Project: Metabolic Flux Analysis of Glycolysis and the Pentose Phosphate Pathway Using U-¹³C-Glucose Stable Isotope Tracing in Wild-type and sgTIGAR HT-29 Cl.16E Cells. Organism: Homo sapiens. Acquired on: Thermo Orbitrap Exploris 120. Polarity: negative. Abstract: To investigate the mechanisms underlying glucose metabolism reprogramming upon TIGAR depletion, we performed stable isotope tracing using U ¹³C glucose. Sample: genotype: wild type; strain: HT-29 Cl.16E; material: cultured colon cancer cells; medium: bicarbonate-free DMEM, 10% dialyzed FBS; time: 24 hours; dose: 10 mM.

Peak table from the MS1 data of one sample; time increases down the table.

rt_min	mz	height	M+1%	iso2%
0.47	283.1339	2.7e5	-	-
0.47	273.6289	2.1e5	-	-
0.48	241.0731	1.8e6	16	-
0.48	608.3570	1.1e6	29	14
0.48	146.9659	7.6e5	-	-
0.48	313.2385	6.8e5	24	-
0.48	371.0594	2.5e5	-	-
0.48	333.2072	2.1e5	-	-
0.48	93.0094	1.5e6	-	-
0.48	295.1340	8.7e5	21	-
0.48	227.1653	7.1e5	21	-
0.48	162.9824	7.1e5	-	-
0.48	759.5660	4.4e5	61	-
0.49	221.1547	1.3e6	12	-
0.49	273.1272	9.2e5	-	-
0.49	255.1239	3.1e5	-	-
0.49	375.1788	2.6e5	-	-
0.49	733.5508	2.6e5	48	-
0.49	283.1915	5.2e5	-	-
0.49	169.1234	5.0e5	-	-
0.49	309.1706	4.9e5	26	-
0.49	315.2541	4.4e5	-	-
0.49	135.0452	4.4e5	-	-
0.49	243.1966	3.5e5	-	-
0.49	220.1469	2.5e5	-	-
0.49	378.1533	2.5e5	-	-
0.49	141.0169	1.5e6	-	-
0.49	239.1263	1.0e6	10	-
0.49	469.3646	2.1e5	-	-
0.50	580.3258	6.7e5	32	-
0.50	225.0076	2.0e6	-	-
0.50	237.1860	6.4e5	14	-
0.50	226.0072	3.1e5	-	-
0.50	227.0044	1.9e5	-	-
0.51	213.1496	8.3e5	14	-
0.51	281.1759	4.1e5	-	-
0.51	281.1183	2.5e5	-	-
0.51	85.9996	2.3e5	-	-
0.52	167.0201	6.7e5	-	-
0.52	414.2134	5.3e5	-	-
0.52	149.0096	5.2e5	-	-
0.52	145.0408	2.7e5	-	-
0.52	229.1809	2.1e5	-	-
0.52	172.0404	6.2e5	-	-
0.52	159.0564	4.0e5	-	-
0.52	99.0088	2.6e5	-	-
0.53	269.1395	1.6e6	14	-
0.53	556.2865	7.3e5	26	-
0.53	225.1496	4.5e5	-	-
0.53	72.9931	3.9e5	-	-
0.53	327.2542	3.9e5	-	-
0.53	93.0458	2.1e5	-	-
0.53	533.2896	1.9e5	-	-
0.53	528.2734	1.9e6	29	-
0.53	506.2889	1.5e6	26	-
0.53	270.2075	6.2e5	20	-
0.53	193.0904	5.4e5	-	-
0.53	297.1133	2.9e5	-	-
0.53	387.2540	2.8e5	-	-
0.53	273.1343	2.5e5	-	-
0.53	203.0020	2.5e5	-	-
0.53	244.1377	2.3e5	-	-
0.54	552.2733	1.4e6	31	-
0.54	285.2071	5.2e5	26	-
0.54	558.3029	4.6e5	-	-
0.54	531.2835	4.1e5	-	-
0.54	300.0877	3.8e5	-	-
0.54	555.2822	3.7e5	-	-
0.54	530.2897	2.9e5	-	-
0.54	557.3004	2.6e5	-	-
0.54	129.0558	9.1e5	-	-
0.54	199.1340	7.3e5	12	-
0.54	201.1132	6.8e5	-	-
0.54	532.2867	6.5e5	-	-
0.54	134.8947	6.0e5	-	-
0.54	125.0972	5.0e5	-	-
0.54	153.8686	2.0e5	-	-
0.54	359.0884	1.9e5	-	-
0.54	526.2576	1.8e6	28	-
0.54	297.1344	6.6e5	-	-
0.54	492.3461	6.0e5	31	-
0.54	530.2701	5.7e5	-	-
0.54	215.1652	5.5e5	-	-
0.54	786.5296	3.8e5	-	-
0.54	529.2668	3.6e5	-	-
0.54	758.4979	3.6e5	78	-
0.54	509.2885	3.5e5	-	-
0.54	852.5849	3.3e5	56	-
0.54	760.5139	2.9e5	-	-
0.54	201.1496	2.8e5	-	-
0.54	267.1027	2.6e5	-	-
0.54	864.5590	2.6e5	59	51
0.54	515.3088	2.5e5	-	-
0.54	324.2181	2.3e5	-	-
0.54	850.5772	2.3e5	82	-
0.54	136.8917	2.3e5	-	-
0.54	327.2177	2.0e5	-	-
0.55	582.3792	1.3e6	-	-
0.55	557.3565	1.3e6	30	11
0.55	478.2575	1.2e6	18	-
0.55	571.4043	1.2e6	36	75
0.55	566.3833	9.6e5	42	-
0.55	506.3251	7.6e5	23	-
0.55	187.1340	7.2e5	-	-
0.55	626.3464	7.1e5	35	-
0.55	835.5346	5.7e5	78	32
0.55	375.0342	5.6e5	-	-
0.55	570.4007	5.5e5	-	-
0.55	538.3516	5.3e5	33	-
0.55	602.3464	5.2e5	30	-
0.55	628.3624	5.2e5	37	-
0.55	335.1477	4.9e5	-	-
0.55	287.2228	4.6e5	-	-
0.55	566.3458	4.6e5	29	-
0.55	256.1918	4.5e5	-	-
0.55	568.3625	4.5e5	-	-
0.55	568.3969	4.4e5	-	-
0.55	563.3466	4.0e5	-	-
0.55	604.3624	3.6e5	32	-
0.55	559.4307	3.5e5	-	-
0.55	787.5331	3.5e5	-	-
0.55	198.0772	3.4e5	-	-
0.55	662.3652	3.3e5	34	-
0.55	393.0448	3.3e5	-	-
0.55	504.2734	3.3e5	-	-
0.55	241.1446	3.2e5	-	-
0.55	761.5089	3.2e5	-	-
0.55	583.3360	3.1e5	31	-
0.55	557.3205	3.1e5	-	-
0.55	249.0322	3.0e5	-	-
0.55	295.1552	2.9e5	-	-
0.55	807.5033	2.9e5	-	-
0.55	838.5420	2.9e5	47	-
0.55	826.5665	2.9e5	-	-
0.55	599.4248	2.8e5	-	-
0.55	854.5970	2.8e5	-	-
0.55	367.1550	2.8e5	-	-
0.55	466.3305	2.7e5	-	-
0.55	170.9884	2.5e5	-	-
0.55	597.4185	2.5e5	-	-
0.55	120.0316	2.2e5	-	-
0.55	345.1555	2.1e5	-	-
0.55	596.4153	2.0e5	-	-
0.55	481.2573	2.0e5	-	-
0.55	600.3307	1.9e5	-	-
0.55	436.2833	2.0e6	21	-
0.55	540.3672	1.6e6	31	-
0.55	524.2784	1.5e6	27	-
0.55	480.3097	1.3e6	23	9
0.55	303.0641	1.2e6	-	-
0.55	329.2334	1.1e6	20	-
0.55	464.3148	1.1e6	23	-
0.55	526.3149	9.8e5	26	-
0.55	527.2878	9.7e5	24	-
0.55	185.1183	8.7e5	-	-
0.55	503.2883	8.0e5	27	-
0.55	569.3980	7.2e5	-	-
0.55	514.3247	7.0e5	-	-
0.55	277.0176	6.7e5	-	-
0.55	450.2070	6.4e5	-	-
0.55	129.0921	6.1e5	-	-
0.55	255.1027	5.9e5	-	-
0.55	578.3463	5.6e5	32	-
0.55	177.0921	5.4e5	-	-
0.55	163.0612	5.3e5	-	-
0.55	401.0877	4.9e5	-	-
0.55	526.2949	4.7e5	-	-
0.55	94.0298	4.7e5	-	-
0.55	267.1602	4.7e5	-	-
0.55	305.0612	4.5e5	-	-
0.55	365.1176	4.4e5	-	-
0.55	557.4241	4.2e5	35	-
0.55	462.2990	4.0e5	33	-
0.55	173.1183	4.0e5	-	-
0.55	543.3773	3.3e5	-	-
0.55	537.3311	3.3e5	-	-
0.55	476.2783	3.2e5	-	-
0.55	713.3967	3.2e5	-	-
0.55	227.1289	3.2e5	-	-
0.55	353.2333	3.1e5	-	-
0.55	513.2026	2.9e5	-	-
0.55	439.2933	2.9e5	-	-
0.55	502.2943	2.8e5	-	-
0.55	453.3405	2.8e5	-	-
0.55	540.3308	2.8e5	-	-
0.55	636.3495	2.8e5	-	-
0.55	455.3471	2.7e5	-	-
0.55	197.1183	2.6e5	-	-
0.55	264.1580	2.6e5	-	-
0.55	351.2177	2.5e5	-	-
0.55	339.0407	2.5e5	-	-
0.55	435.2517	2.5e5	-	-
0.55	299.1865	2.5e5	-	-
0.55	357.2217	2.5e5	-	-
0.55	343.2126	2.5e5	-	-
0.55	824.5598	2.4e5	52	-
0.55	345.2282	2.3e5	-	-
0.55	529.3246	2.2e5	-	-
0.55	301.2021	2.2e5	-	-
0.55	483.1695	2.1e5	-	-
0.55	555.4176	2.1e5	-	-
0.55	239.1289	2.1e5	-	-
0.55	251.1077	2.0e5	-	-
0.55	283.1552	2.0e5	-	-
0.55	180.0666	1.9e5	-	-
0.55	365.1967	1.9e5	-	-
0.55	598.4216	1.9e5	-	-
0.56	172.9914	2.0e6	-	-
0.56	500.2783	1.9e6	23	7
0.56	498.2628	1.2e6	32	-
0.56	498.2894	1.2e6	21	-
0.56	285.1261	9.3e5	-	-
0.56	221.0819	8.8e5	-	-
0.56	134.0472	8.1e5	-	-
0.56	450.2626	7.1e5	19	-
0.56	699.4174	6.1e5	42	-
0.56	529.3043	5.5e5	-	-
0.56	501.2724	5.4e5	25	-
0.56	171.1027	4.5e5	-	-
0.56	481.3037	4.4e5	-	-
0.56	452.2783	4.3e5	-	-
0.56	270.1171	3.8e5	-	-
0.56	705.4375	3.3e5	29	-
0.56	135.0506	3.2e5	-	-
0.56	301.0991	2.9e5	-	-
0.56	450.2989	2.5e5	-	-
0.56	639.3960	2.5e5	-	-
0.56	369.2282	2.3e5	-	-
0.56	302.1024	2.2e5	-	-
0.56	408.2238	2.1e5	-	-
0.57	289.1017	1.2e6	15	-
0.57	418.0691	1.1e6	-	-
0.57	74.0070	8.9e5	-	-
0.57	333.0915	7.4e5	15	-
0.57	415.0945	3.9e5	-	-
0.57	171.0598	2.4e5	-	-
0.57	188.0387	3.8e5	-	-
0.58	201.0255	4.3e5	-	-
0.59	112.9856	7.9e5	-	-
0.60	188.9863	4.1e5	-	-
0.70	143.9915	2.8e5	-	-
0.77	116.9286	6.1e5	-	-
0.77	101.0608	2.6e5	-	-
0.79	115.0765	2.4e5	-	-
0.79	132.0819	2.2e5	-	-
0.81	119.9470	2.8e5	-	-
0.82	182.0459	5.6e5	9	-
0.83	85.0043	4.5e5	-	-
0.84	111.0200	4.2e5	5	-
0.86	371.0594	6.3e5	-	-
0.86	116.9286	5.8e5	-	-
0.86	130.0591	3.3e5	-	-
0.87	211.0588	4.8e5	10	-
0.88	116.9286	6.0e5	-	-
0.88	281.1007	3.7e5	14	-
0.88	214.0333	7.7e5	-	-
0.89	95.0251	3.1e5	-	-
0.89	119.9470	2.9e5	-	-
0.89	137.0833	2.0e5	-	-
0.90	165.0782	3.6e5	9	-
0.91	80.9652	8.7e5	-	-
0.91	95.0251	4.8e5	-	-
0.91	77.0145	2.7e5	-	-
0.91	116.9286	6.1e5	-	-
0.91	119.9470	3.1e5	-	-
0.91	150.0560	2.6e5	-	-
0.91	149.0608	2.2e5	-	-
0.91	137.0833	1.9e5	-	-
0.94	169.0699	3.0e5	-	-
0.94	73.0295	2.6e5	-	-
0.94	169.0982	1.9e5	11	-
0.95	116.9286	6.6e5	-	-
0.95	142.0874	4.9e5	-	-
0.95	138.0561	4.4e5	-	-
0.95	119.9470	3.4e5	-	-
0.96	122.0612	3.6e5	9	-
0.97	138.0561	5.3e5	6	-
0.98	116.9286	6.6e5	-	-
1.00	201.0255	2.7e5	-	-
1.02	119.9470	3.7e5	-	-
1.02	201.0255	2.8e5	-	-
1.04	134.8947	2.5e5	-	-
1.05	153.9816	2.3e5	-	-
1.07	116.9286	7.0e5	-	-
1.07	201.0255	2.9e5	-	-
1.07	391.0047	1.9e5	24	-
1.08	101.0608	1.7e6	6	-
1.08	375.0308	1.0e6	-	-
1.08	457.0340	3.3e5	-	-
1.08	355.0447	3.3e5	-	-
1.08	134.8947	2.9e5	-	-
1.08	73.0295	2.7e5	-	-
1.09	139.0765	6.4e5	10	-
1.10	268.0439	4.6e5	11	-
1.10	119.9470	3.2e5	-	-
1.10	287.0513	2.3e5	14	-
1.10	376.0342	2.3e5	-	-
1.10	460.0085	1.9e5	-	-
1.11	438.0265	6.1e5	24	-
1.12	141.0170	2.0e6	-	-
1.12	354.0523	1.5e6	-	-
1.15	134.8947	2.7e5	-	-
1.17	115.0401	8.0e5	-	-
1.17	116.9286	6.0e5	-	-
1.18	246.0078	3.6e5	-	-
1.18	134.0472	3.0e5	-	-
1.19	119.9470	3.5e5	-	-
1.19	128.0717	2.8e5	-	-
1.23	134.0472	4.3e5	-	-
1.24	119.9470	3.5e5	-	-
1.27	116.9286	5.8e5	-	-
1.27	134.8947	2.0e5	-	-
1.28	143.9915	3.7e5	-	-
1.28	141.0170	2.0e6	-	-
1.30	248.0234	2.6e5	9	-
1.32	119.9470	3.6e5	-	-
1.33	116.9286	5.6e5	-	-
1.34	211.8826	2.6e5	-	-
1.35	126.9051	1.9e6	-	-
1.36	522.2838	3.4e5	-	-
1.36	239.1029	2.6e5	13	-
1.38	116.9286	7.2e5	-	-
1.39	111.0200	3.7e5	-	-
1.39	597.3046	3.4e5	-	-
1.40	110.0247	2.9e5	8	-
1.40	284.0557	2.3e5	-	-
1.40	279.0389	1.2e6	11	34
1.40	306.0579	7.9e5	11	-
1.40	116.9286	7.6e5	-	-
1.40	205.1185	5.2e5	8	-
1.40	325.0654	4.4e5	13	-
1.40	347.0472	3.5e5	13	-
1.40	251.0891	2.5e5	-	-
1.41	200.0564	8.2e5	9	-
1.41	111.0200	3.6e5	-	-
1.41	328.0399	3.2e5	-	-
1.41	87.0451	2.3e5	-	-
1.41	248.0790	1.0e6	22	29
1.42	201.0255	3.8e5	-	-
1.42	119.9470	3.4e5	-	-
1.42	116.9286	7.0e5	-	-
1.42	429.0503	2.3e5	14	-
1.43	116.9286	7.3e5	-	-
1.43	111.0200	3.0e5	-	-
1.47	121.0295	1.5e6	8	-
1.47	85.0295	3.6e5	5	-
1.47	119.9470	3.3e5	-	-
1.47	129.0194	2.4e5	7	-
1.47	112.0517	1.6e6	5	-
1.47	223.0202	2.0e5	-	-
1.47	143.9915	3.4e5	-	-
1.47	305.0231	2.7e5	-	-
1.48	192.0666	4.6e5	12	-
1.48	110.9758	2.2e5	-	-
1.49	83.0251	6.1e5	4	-
1.50	143.9915	4.1e5	-	-
1.54	195.0874	5.3e5	9	-
1.54	119.9470	2.9e5	-	-
1.55	234.9915	2.4e5	8	-
1.56	201.0255	3.9e5	-	-
1.56	209.0456	2.3e5	13	-
1.56	119.9470	2.7e5	-	-
1.57	101.0608	6.4e5	-	-
1.57	231.9435	3.6e5	-	-
1.58	134.8947	4.4e5	-	-
1.58	217.8782	2.0e5	-	-
1.59	672.8053	8.8e5	4	11
1.59	168.9894	5.2e5	-	-
1.59	73.0295	2.8e5	-	-
1.59	231.9435	2.0e6	-	-
1.59	202.0788	1.0e6	12	-
1.59	757.7828	8.0e5	-	-
1.59	647.0614	5.1e5	-	-
1.59	249.8920	3.8e5	-	-
1.59	748.0129	3.3e5	-	-
1.59	773.7567	3.2e5	-	-
1.59	917.9679	3.0e5	-	-
1.60	161.9136	1.6e6	-	-
1.60	571.8538	1.5e6	-	-
1.60	152.9114	1.4e6	-	-
1.60	417.8726	6.8e5	-	-
1.60	134.8947	5.9e5	-	-
1.60	826.7866	4.3e5	-	-
1.60	927.7380	2.9e5	16	-
1.60	663.0354	2.7e5	19	-
1.60	562.0838	2.1e5	18	-
1.60	518.8241	2.0e5	-	-
1.60	486.8762	1.6e6	-	-
1.60	741.8090	6.2e5	-	-
1.60	203.0866	6.1e5	-	-
1.60	115.9207	5.4e5	-	-
1.60	129.0194	5.1e5	-	-
1.60	240.9021	4.1e5	-	-
1.60	858.7342	3.3e5	-	-
1.60	195.9060	3.0e5	-	-
1.60	200.9085	2.2e5	-	-
1.60	201.0710	2.1e5	-	-
1.61	225.9266	1.5e6	-	-
1.61	587.8278	1.2e6	-	-
1.61	502.8502	9.0e5	-	-
